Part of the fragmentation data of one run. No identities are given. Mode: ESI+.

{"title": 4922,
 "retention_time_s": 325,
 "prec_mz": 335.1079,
 "x": [132.0804, 90.0582],
 "i": [100, 38]}

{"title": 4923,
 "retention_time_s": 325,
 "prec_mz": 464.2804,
 "x": [464.2772, 272.1517, 419.2171, 120.0829, 287.1682, 343.0316, 402.1892, 109.8934, 115.0892, 123.8793, 137.1579, 188.0977, 189.1110, 197.1415],
 "i": [100, 28, 28, 18, 18, 18, 18, 9, 9, 9, 9, 9, 9, 9]}

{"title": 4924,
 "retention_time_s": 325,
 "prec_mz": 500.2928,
 "x": [268.1786, 339.2496, 132.0804, 155.0804, 367.2535, 464.2681, 48.0523, 51.0595, 88.9228, 95.9573, 96.9164, 213.1327, 259.2825, 263.3240],
 "i": [100, 60, 40, 40, 40, 40, 20, 20, 20, 20, 20, 20, 20, 20]}

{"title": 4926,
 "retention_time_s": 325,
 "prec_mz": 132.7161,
 "x": [44.0515, 45.0552, 43.0314, 91.0612, 90.0595],
 "i": [100, 76, 31, 13, 10]}

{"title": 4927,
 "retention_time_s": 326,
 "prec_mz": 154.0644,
 "x": [90.0555, 44.0487, 45.0561, 91.0625, 136.0508, 43.0305, 68.0244, 70.0491, 71.9234, 84.1179, 88.0292, 95.0371, 142.0847, 143.9789],
 "i": [100, 67, 67, 67, 67, 33, 33, 33, 33, 33, 33, 33, 33, 33]}

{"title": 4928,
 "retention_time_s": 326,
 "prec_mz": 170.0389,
 "x": [110.0762, 93.0595, 124.0890, 56.0493, 83.0656, 92.0523, 62.0530, 69.0552, 70.0620, 82.0529, 84.0792, 98.1002, 109.0626, 111.0870],
 "i": [100, 30, 22, 15, 15, 15, 7, 7, 7, 7, 7, 7, 7, 7]}

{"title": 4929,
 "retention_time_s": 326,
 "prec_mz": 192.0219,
 "x": [147.1070, 74.0703, 79.0536, 90.0088, 90.9191, 102.0776, 102.9683, 110.0614, 124.0859, 132.0788, 133.0335, 149.0944, 170.1482, 170.7923],
 "i": [100, 50, 50, 50, 50, 50, 50, 50, 50, 50, 50, 50, 50, 50]}

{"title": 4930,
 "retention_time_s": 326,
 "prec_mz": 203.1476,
 "x": [84.0818, 114.0932, 72.0439, 143.1219, 60.0447, 98.0654],
 "i": [100, 69, 24, 24, 6, 4]}

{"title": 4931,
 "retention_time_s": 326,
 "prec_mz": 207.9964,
 "x": [84.0831, 193.1562, 72.0821, 114.0947, 192.1399, 60.0447, 65.0021, 70.0679, 84.9954, 98.0612, 102.9527, 123.0813, 126.0252, 143.1202],
 "i": [100, 80, 60, 40, 40, 20, 20, 20, 20, 20, 20, 20, 20, 20]}

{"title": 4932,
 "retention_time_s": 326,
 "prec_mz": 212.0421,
 "x": [98.9791, 152.0172, 45.0354, 99.9911, 109.0670, 62.9117, 89.0540, 95.9765, 103.8874, 166.9117, 185.0112, 208.1762, 134.9188, 138.0927],
 "i": [100, 75, 50, 50, 50, 25, 25, 25, 25, 25, 25, 25, 21, 21]}

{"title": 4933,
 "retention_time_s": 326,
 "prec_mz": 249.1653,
 "x": [118.0891, 132.0804, 98.9875],
 "i": [100, 11, 5]}

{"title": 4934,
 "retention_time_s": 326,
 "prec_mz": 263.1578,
 "x": [132.0821, 90.0582],
 "i": [100, 34]}

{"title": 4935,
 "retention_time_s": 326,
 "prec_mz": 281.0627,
 "x": [132.0821, 90.0568],
 "i": [100, 30]}

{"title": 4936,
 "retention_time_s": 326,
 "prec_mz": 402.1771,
 "x": [90.0582, 44.0496, 50.0572, 170.0401, 57.0374, 69.0132, 72.9305, 97.0216, 103.0496, 132.0788, 164.0337, 170.9650, 203.7892, 206.2341],
 "i": [100, 21, 14, 14, 7, 7, 7, 7, 7, 7, 7, 7, 7, 7]}

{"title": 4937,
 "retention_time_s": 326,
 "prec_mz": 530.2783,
 "x": [339.0607, 132.0788, 207.9957, 54.9573, 90.0542, 151.1624, 162.0293, 170.0419, 192.0191, 235.9837, 257.3242, 297.0204, 301.8037, 361.0611],
 "i": [100, 41, 28, 14, 14, 14, 14, 14, 14, 14, 14, 14, 14, 14]}

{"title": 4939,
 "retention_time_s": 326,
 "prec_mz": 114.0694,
 "x": [44.0515, 43.0305, 42.0351, 41.0433, 43.9219, 71.0062, 108.8908, 41.9031, 44.9430, 48.0669, 59.0815, 60.0740, 67.0472, 67.9304],
 "i": [100, 23, 15, 8, 8, 8, 8, 7, 7, 7, 7, 7, 7, 7]}

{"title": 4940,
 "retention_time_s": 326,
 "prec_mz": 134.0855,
 "x": [44.0505, 43.0305, 45.0542],
 "i": [100, 24, 15]}

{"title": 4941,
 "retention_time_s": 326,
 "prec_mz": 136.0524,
 "x": [119.0393, 65.0383, 109.0155, 43.0314, 41.0397, 58.9185, 77.0397, 82.9746, 91.0558, 92.0401, 94.0668, 105.0421, 107.0465, 40.9245],
 "i": [100, 75, 75, 50, 25, 25, 25, 25, 25, 25, 25, 25, 25, 21]}

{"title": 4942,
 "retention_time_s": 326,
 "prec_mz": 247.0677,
 "x": [98.9874, 80.9756],
 "i": [100, 5]}

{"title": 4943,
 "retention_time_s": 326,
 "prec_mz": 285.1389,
 "x": [136.0523, 98.9860, 154.0651],
 "i": [100, 19, 15]}

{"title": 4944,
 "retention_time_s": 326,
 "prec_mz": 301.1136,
 "x": [136.0507, 170.0381, 152.0257, 154.0634, 126.0378, 242.0715, 114.0691, 132.0820, 194.0457, 265.0918, 64.0785, 80.9794, 90.0581, 109.0419],
 "i": [100, 65, 44, 19, 14, 14, 10, 10, 10, 10, 5, 5, 5, 5]}

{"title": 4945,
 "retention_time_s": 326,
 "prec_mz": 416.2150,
 "x": [154.0634, 136.0523, 249.9982, 170.0399, 223.1260],
 "i": [100, 30, 7, 6, 5]}

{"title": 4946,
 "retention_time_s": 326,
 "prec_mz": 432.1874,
 "x": [170.0381, 152.0240, 265.0804, 283.0958],
 "i": [100, 7, 6, 6]}

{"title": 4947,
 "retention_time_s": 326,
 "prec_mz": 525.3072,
 "x": [132.0803, 263.1573, 170.0363],
 "i": [100, 32, 4]}

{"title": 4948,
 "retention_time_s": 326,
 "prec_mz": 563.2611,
 "x": [170.0381, 301.1056, 283.0934, 132.0803, 414.1648, 378.1434, 263.1573, 396.1493, 432.1835, 265.0758],
 "i": [100, 33, 21, 15, 13, 11, 9, 9, 5, 4]}

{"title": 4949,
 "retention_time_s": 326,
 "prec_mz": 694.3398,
 "x": [301.1129, 170.0363, 432.1894, 283.0910, 414.1620, 378.1434, 396.1577, 563.2653],
 "i": [100, 82, 31, 13, 10, 6, 5, 5]}

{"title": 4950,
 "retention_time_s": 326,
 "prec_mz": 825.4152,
 "x": [432.1923, 301.1129, 563.2620, 170.0418],
 "i": [100, 26, 20, 7]}

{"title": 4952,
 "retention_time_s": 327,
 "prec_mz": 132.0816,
 "x": [44.0524, 43.0314, 90.0581],
 "i": [100, 36, 10]}

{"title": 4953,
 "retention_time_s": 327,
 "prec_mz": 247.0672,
 "x": [98.9874, 80.9744],
 "i": [100, 4]}

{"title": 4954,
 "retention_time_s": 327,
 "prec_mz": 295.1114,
 "x": [98.9860, 80.9756, 173.0236],
 "i": [100, 7, 5]}

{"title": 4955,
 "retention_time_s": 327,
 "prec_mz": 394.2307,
 "x": [132.0820, 90.0554, 143.8996],
 "i": [100, 9, 6]}

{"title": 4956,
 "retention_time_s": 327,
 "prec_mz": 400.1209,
 "x": [154.0616, 136.0540, 132.0803, 234.0208, 290.0449, 308.0638, 59.0275, 106.0948, 120.0797, 147.1052, 214.0177, 216.0001, 225.0847, 257.9534],
 "i": [100, 59, 29, 29, 29, 29, 15, 15, 15, 15, 15, 15, 15, 15]}

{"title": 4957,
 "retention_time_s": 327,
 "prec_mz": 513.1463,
 "x": [132.0803, 90.0554, 67.0921, 416.9724],
 "i": [100, 8, 5, 5]}

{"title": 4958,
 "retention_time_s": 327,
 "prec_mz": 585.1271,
 "x": [322.9810, 323.0972, 361.9907, 192.0229, 454.1489, 132.0820, 436.1455, 170.0418, 256.0564, 343.9690, 524.0931],
 "i": [100, 67, 23, 18, 18, 14, 14, 7, 7, 7, 7]}

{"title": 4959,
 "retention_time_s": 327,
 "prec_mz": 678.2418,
 "x": [285.1401, 170.0381, 154.0634, 416.0919, 416.2180, 547.1620, 529.1597, 398.0789, 511.1534, 132.0820, 323.0871],
 "i": [100, 27, 26, 20, 15, 11, 8, 7, 7, 5, 5]}

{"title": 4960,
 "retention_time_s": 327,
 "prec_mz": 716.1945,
 "x": [454.0500, 323.0896, 585.1234, 322.9734, 285.1353, 454.1609, 361.9934, 170.0381, 237.7593, 244.2915, 416.2152, 436.0340, 436.1514, 493.0655],
 "i": [100, 76, 64, 36, 31, 30, 28, 22, 11, 11, 11, 11, 11, 11]}

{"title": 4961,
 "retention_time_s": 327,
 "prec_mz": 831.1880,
 "x": [700.1198, 569.1509, 438.0848, 569.0302, 170.0345, 322.9810, 361.9987, 377.0319, 438.2025, 454.0471, 476.9839, 569.2649, 571.0837, 609.0024],
 "i": [100, 93, 49, 43, 23, 23, 16, 16, 16, 16, 16, 16, 16, 16]}

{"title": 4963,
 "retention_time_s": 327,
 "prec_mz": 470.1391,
 "x": [207.9959, 339.0661, 165.9708, 321.0548],
 "i": [100, 15, 6, 6]}

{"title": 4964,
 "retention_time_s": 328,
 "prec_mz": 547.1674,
 "x": [154.0636, 285.1358, 170.0384, 267.1074, 380.1800, 306.0327, 398.1889, 362.1732, 324.0457, 132.0822],
 "i": [100, 55, 9, 7, 7, 6, 5, 5, 5, 4]}

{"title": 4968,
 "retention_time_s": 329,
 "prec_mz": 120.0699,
 "x": [56.0513, 74.0629, 57.0352],
 "i": [100, 18, 14]}

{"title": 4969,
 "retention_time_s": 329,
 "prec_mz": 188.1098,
 "x": [84.0469, 130.0530, 56.0513, 85.0302],
 "i": [100, 12, 9, 4]}

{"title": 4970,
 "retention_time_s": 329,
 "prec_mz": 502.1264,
 "x": [84.0443, 258.0616, 155.0347, 243.0497, 399.0999, 324.0501, 140.0165, 245.0652, 151.0534, 183.0263, 212.0566, 142.0343, 168.0172, 215.0592],
 "i": [100, 56, 38, 31, 29, 26, 21, 20, 17, 17, 17, 14, 14, 14]}

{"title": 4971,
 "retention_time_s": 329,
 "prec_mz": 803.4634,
 "x": [132.0803, 803.4712, 195.9866, 54.9822, 146.1708, 180.0082, 183.0301, 383.0536, 553.0983, 659.1014, 663.0038, 684.1435, 735.2969, 751.2894],
 "i": [100, 50, 26, 17, 17, 17, 17, 17, 17, 17, 17, 17, 17, 17]}

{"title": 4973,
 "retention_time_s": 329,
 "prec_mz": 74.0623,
 "x": [56.0524, 57.0341, 45.0353, 42.0369, 43.0212, 44.0514, 59.0372, 74.0605, 41.0271, 48.3879, 53.0180, 46.0692, 52.0078, 54.0029],
 "i": [100, 59, 34, 18, 14, 14, 14, 14, 9, 9, 9, 5, 5, 5]}

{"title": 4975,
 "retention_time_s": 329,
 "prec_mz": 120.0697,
 "x": [56.0513, 74.0617, 57.0352],
 "i": [100, 21, 17]}

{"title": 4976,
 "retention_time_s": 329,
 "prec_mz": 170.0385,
 "x": [56.0513, 74.0617, 124.0889, 57.0341, 83.0629, 97.0782],
 "i": [100, 29, 20, 12, 10, 4]}

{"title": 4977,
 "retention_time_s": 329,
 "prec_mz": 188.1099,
 "x": [84.0469, 130.0530, 85.0302],
 "i": [100, 12, 4]}

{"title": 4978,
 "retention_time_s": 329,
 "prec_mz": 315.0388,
 "x": [84.0469, 130.0530, 169.9556, 184.0773, 60.0490, 70.0678, 101.0704, 226.9734],
 "i": [100, 20, 13, 7, 4, 4, 4, 4]}

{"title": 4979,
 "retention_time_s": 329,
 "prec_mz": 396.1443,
 "x": [189.0257, 233.0542, 113.9895, 207.0378],
 "i": [100, 14, 8, 5]}

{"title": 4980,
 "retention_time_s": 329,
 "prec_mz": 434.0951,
 "x": [189.0219, 271.0049, 226.9819, 315.0240, 247.1465, 390.0580, 207.0358, 113.9880, 169.9574, 233.0499, 289.0141, 346.0518],
 "i": [100, 59, 41, 28, 21, 20, 12, 8, 8, 8, 8, 8]}

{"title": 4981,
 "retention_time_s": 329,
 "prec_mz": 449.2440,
 "x": [126.0566, 84.0443, 212.1016, 246.1532, 187.1119, 286.0733, 86.0975, 168.0682, 176.0424, 177.0432, 178.0244, 204.0940, 229.1233, 238.0474],
 "i": [100, 51, 51, 51, 38, 38, 25, 25, 25, 25, 25, 25, 25, 25]}

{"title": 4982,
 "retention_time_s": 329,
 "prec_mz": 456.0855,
 "x": [292.9937, 337.0189, 248.9659, 180.0063, 244.1684, 266.9736, 412.0451, 226.9840, 323.9944, 195.9787, 235.9639, 343.2471, 368.0371],
 "i": [100, 50, 36, 20, 16, 16, 16, 12, 12, 8, 8, 8, 8]}

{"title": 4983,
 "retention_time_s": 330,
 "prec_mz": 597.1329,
 "x": [478.0770, 456.0854, 440.1106, 597.1368, 434.0346, 359.0020, 292.9962, 337.0240, 164.0352, 345.9813, 352.0540, 365.7517, 390.0108, 396.1015],
 "i": [100, 68, 49, 33, 32, 21, 16, 16, 11, 11, 11, 11, 11, 11]}

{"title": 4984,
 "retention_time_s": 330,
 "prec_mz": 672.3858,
 "x": [371.1685, 470.2581, 243.1001, 456.0764, 478.0555, 541.2670, 180.0101, 230.0347, 442.2507, 446.1309, 515.1899, 531.1494, 553.1082, 582.3049],
 "i": [100, 85, 51, 51, 51, 51, 34, 34, 34, 34, 34, 34, 34, 34]}

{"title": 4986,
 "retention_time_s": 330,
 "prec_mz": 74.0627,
 "x": [56.0546, 57.0363, 45.0373, 43.0194, 42.0388, 44.0496, 59.0394, 52.0099, 53.0161, 42.5616, 46.4593, 50.3351, 54.0009, 61.1727],
 "i": [100, 60, 44, 35, 27, 27, 27, 18, 18, 9, 9, 9, 9, 9]}

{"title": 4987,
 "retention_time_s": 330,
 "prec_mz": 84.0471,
 "x": [42.0342, 56.0525, 43.0185, 84.0496, 41.0424, 51.0645, 53.0130, 53.9999, 57.0406, 64.0269, 67.0588, 73.0073, 80.0564, 43.9890],
 "i": [100, 48, 32, 32, 16, 16, 16, 16, 16, 16, 16, 16, 16, 14]}

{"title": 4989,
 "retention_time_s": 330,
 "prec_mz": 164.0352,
 "x": [62.9831],
 "i": [100]}

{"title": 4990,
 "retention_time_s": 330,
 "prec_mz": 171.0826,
 "x": [84.0445, 62.9820, 41.0415, 42.0361, 52.9424, 56.0462, 72.0487, 83.0630, 89.9862, 96.0674, 97.0798, 99.1274, 112.0757, 119.8628],
 "i": [100, 41, 15, 15, 7, 7, 7, 7, 7, 7, 7, 7, 7, 7]}

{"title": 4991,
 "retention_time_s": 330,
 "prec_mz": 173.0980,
 "x": [70.0668],
 "i": [100]}

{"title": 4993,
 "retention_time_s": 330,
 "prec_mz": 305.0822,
 "x": [164.0355, 120.0059, 62.9820],
 "i": [100, 33, 6]}

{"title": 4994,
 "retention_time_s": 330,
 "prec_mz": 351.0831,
 "x": [164.0337, 120.0059, 232.0773, 214.0652, 273.0567, 280.1363, 62.9842, 78.9599, 210.0866, 217.0674, 247.0077, 289.0337],
 "i": [100, 32, 8, 6, 6, 6, 4, 4, 4, 4, 4, 4]}

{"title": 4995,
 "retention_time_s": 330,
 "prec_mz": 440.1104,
 "x": [277.0212, 321.0521, 232.9902, 352.0546, 164.0337, 440.1143, 251.0061, 255.0344, 308.0197, 396.0797, 211.0145, 295.0184, 175.9718, 180.0104],
 "i": [100, 50, 48, 22, 19, 19, 15, 15, 15, 12, 9, 9, 6, 6]}

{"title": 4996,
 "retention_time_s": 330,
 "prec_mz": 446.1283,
 "x": [164.0337, 305.0818, 120.0074],
 "i": [100, 18, 7]}

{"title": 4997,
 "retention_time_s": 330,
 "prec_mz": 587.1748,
 "x": [446.1286, 305.0818, 164.0355],
 "i": [100, 28, 26]}

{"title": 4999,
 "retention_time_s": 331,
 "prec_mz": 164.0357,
 "x": [62.9842],
 "i": [100]}

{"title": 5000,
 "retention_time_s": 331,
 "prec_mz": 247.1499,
 "x": [70.0656, 175.1227, 116.0728, 62.9808, 188.0997, 60.0567, 115.0922, 88.0767, 120.0028, 142.0898, 112.0891, 90.0595, 164.0337, 165.0396],
 "i": [100, 83, 69, 51, 43, 29, 27, 21, 17, 16, 14, 11, 11, 11]}

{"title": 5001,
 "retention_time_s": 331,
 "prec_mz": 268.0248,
 "x": [141.9876, 117.9899, 119.0011, 159.9982, 175.1283, 188.0978],
 "i": [100, 25, 9, 8, 6, 6]}

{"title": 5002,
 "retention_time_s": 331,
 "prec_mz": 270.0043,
 "x": [128.9577, 141.9893],
 "i": [100, 6]}

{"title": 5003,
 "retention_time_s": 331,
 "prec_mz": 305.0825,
 "x": [164.0355, 120.0059, 62.9808],
 "i": [100, 36, 6]}

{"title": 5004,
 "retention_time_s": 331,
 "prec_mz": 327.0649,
 "x": [141.9910, 164.0355, 239.0094, 120.0059, 159.9982, 98.9875, 117.9930, 209.9726],
 "i": [100, 50, 18, 13, 8, 5, 4, 4]}

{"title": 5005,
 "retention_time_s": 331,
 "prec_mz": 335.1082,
 "x": [335.1130, 203.0617, 317.1033, 231.0230, 118.9981, 128.9593, 140.1532, 142.0010, 143.0379, 144.9299, 155.0279, 164.0391, 180.8429, 185.0437],
 "i": [100, 9, 8, 2, 1, 1, 1, 1, 1, 1, 1, 1, 1, 1]}

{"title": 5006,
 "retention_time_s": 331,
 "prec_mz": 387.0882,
 "x": [164.0337, 120.0044, 305.0843, 335.1130, 62.9864],
 "i": [100, 14, 8, 6, 4]}

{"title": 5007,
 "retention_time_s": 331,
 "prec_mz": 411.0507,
 "x": [128.9561, 164.0355, 305.0131, 165.0378, 260.9826, 269.9860, 349.0497, 120.0105, 215.0080, 323.0294, 238.0001, 247.0143, 279.0177],
 "i": [100, 34, 18, 9, 9, 9, 9, 7, 7, 7, 5, 5, 5]}

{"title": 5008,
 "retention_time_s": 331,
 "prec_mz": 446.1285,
 "x": [164.0355, 305.0793, 120.0090],
 "i": [100, 22, 4]}

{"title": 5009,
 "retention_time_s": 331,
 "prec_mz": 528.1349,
 "x": [164.0355, 305.0843, 446.1346, 341.8977, 387.0916, 120.0074, 128.9513, 340.9006, 354.0245, 380.0482, 402.1188, 404.0318, 424.0855, 468.1006],
 "i": [100, 78, 62, 13, 13, 10, 6, 6, 6, 6, 6, 6, 6, 6]}

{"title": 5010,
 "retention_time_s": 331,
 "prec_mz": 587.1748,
 "x": [446.1346, 164.0337, 305.0867, 422.8969, 340.8980, 306.0841, 387.0833, 423.9090, 504.9326, 67.9699, 93.8721, 165.0378, 193.8580, 229.1045],
 "i": [100, 35, 28, 22, 17, 11, 11, 11, 11, 6, 6, 6, 6, 6]}

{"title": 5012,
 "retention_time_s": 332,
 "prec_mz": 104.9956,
 "x": [58.0662, 45.0581, 59.0686, 60.0796, 61.8937, 64.0179, 67.0818, 77.0399, 78.9962, 40.9048, 41.9878, 44.0515, 46.0350, 46.9886],
 "i": [100, 50, 50, 50, 50, 50, 50, 50, 50, 43, 43, 43, 43, 43]}

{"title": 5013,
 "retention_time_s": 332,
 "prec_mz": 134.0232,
 "x": [45.0562, 47.0262, 42.0197, 44.0496, 48.0066, 48.9095, 50.9622, 52.0312, 55.9053, 57.0141, 59.0719, 59.9881, 61.0299, 62.0187],
 "i": [100, 100, 86, 86, 86, 86, 86, 86, 86, 86, 86, 86, 86, 86]}

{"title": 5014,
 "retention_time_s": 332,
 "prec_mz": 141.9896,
 "x": [84.9682, 117.9884, 48.0689, 62.9853, 117.0013, 120.9222, 131.9368, 138.8717, 40.0029, 40.9363, 45.9454, 46.9039, 49.9927, 51.9430],
 "i": [100, 100, 50, 50, 50, 50, 50, 50, 43, 43, 43, 43, 43, 43]}

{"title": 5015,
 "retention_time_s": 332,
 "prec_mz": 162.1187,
 "x": [85.0317, 60.0828, 43.0195, 103.0426, 102.0947, 57.0342, 58.0662, 162.1189, 59.0740, 44.0506],
 "i": [100, 94, 82, 71, 61, 16, 15, 13, 9, 6]}

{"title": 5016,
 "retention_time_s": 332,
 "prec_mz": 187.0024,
 "x": [104.9948, 85.0304, 103.0411, 60.0839, 102.0932, 58.0673, 59.0729, 162.1189, 57.0363, 43.0195, 118.9966],
 "i": [100, 75, 73, 64, 46, 14, 13, 11, 7, 6, 4]}

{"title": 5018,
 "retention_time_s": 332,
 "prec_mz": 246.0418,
 "x": [120.0075, 164.0356, 62.9831],
 "i": [100, 65, 64]}

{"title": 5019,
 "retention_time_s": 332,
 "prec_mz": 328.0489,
 "x": [164.0356, 120.0059, 62.9831],
 "i": [100, 43, 10]}

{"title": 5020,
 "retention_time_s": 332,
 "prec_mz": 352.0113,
 "x": [128.9562, 164.0338, 104.9948, 105.9965],
 "i": [100, 20, 18, 7]}

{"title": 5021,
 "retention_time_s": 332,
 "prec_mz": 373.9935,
 "x": [128.9562, 247.9540, 104.9933, 134.0209, 265.9693, 329.9645, 106.0038, 233.0998, 253.0387],
 "i": [100, 25, 18, 8, 8, 6, 4, 4, 4]}

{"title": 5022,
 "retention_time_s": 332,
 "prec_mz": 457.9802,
 "x": [128.9577, 287.9548, 369.9627, 331.9741, 234.9250, 316.9333, 129.9619, 305.9662, 292.9679, 323.9546, 413.9881],
 "i": [100, 60, 20, 20, 13, 13, 8, 8, 5, 5, 5]}

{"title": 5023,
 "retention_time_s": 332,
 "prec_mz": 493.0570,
 "x": [164.0338, 128.9530, 165.0397, 349.0472, 351.0271, 104.9962, 247.0166, 305.0205, 352.0126, 381.8808, 446.8623, 120.0075, 186.9970, 287.9477],
 "i": [100, 87, 43, 32, 20, 15, 15, 15, 15, 15, 15, 10, 10, 10]}

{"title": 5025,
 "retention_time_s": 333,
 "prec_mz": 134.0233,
 "x": [58.0641, 73.0879, 79.0449, 42.9430, 46.8991, 47.0570, 53.9834, 55.9778, 57.0279, 58.9283, 59.0449, 59.9359, 62.9987, 64.0460],
 "i": [100, 100, 100, 86, 86, 86, 86, 86, 86, 86, 86, 86, 86, 86]}

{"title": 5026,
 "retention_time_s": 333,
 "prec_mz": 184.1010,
 "x": [102.0947, 125.0271, 59.0751, 83.0016, 111.0056, 44.0506, 58.0652, 74.0873, 98.0571, 102.9641, 109.0509, 124.0703, 157.0011, 165.8097],
 "i": [100, 31, 16, 16, 16, 8, 8, 8, 8, 8, 8, 8, 8, 8]}

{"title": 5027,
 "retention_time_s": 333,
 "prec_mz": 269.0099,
 "x": [104.9962],
 "i": [100]}

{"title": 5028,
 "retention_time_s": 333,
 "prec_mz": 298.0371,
 "x": [134.0226, 104.9948],
 "i": [100, 50]}

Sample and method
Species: Homo sapiens
Mass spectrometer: ABI Sciex 6600 TripleTOF
This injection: material: breast cancer cells; genotype: wild type; strain: MCF-7; chromatography: Reversed phase; ACQUITY UPLC BEH Amide (100 x 2.1mm,1.7um)
Dataset: Untargeted metabolomic profile in control and YEATS4 knockdown MCF-7 cells
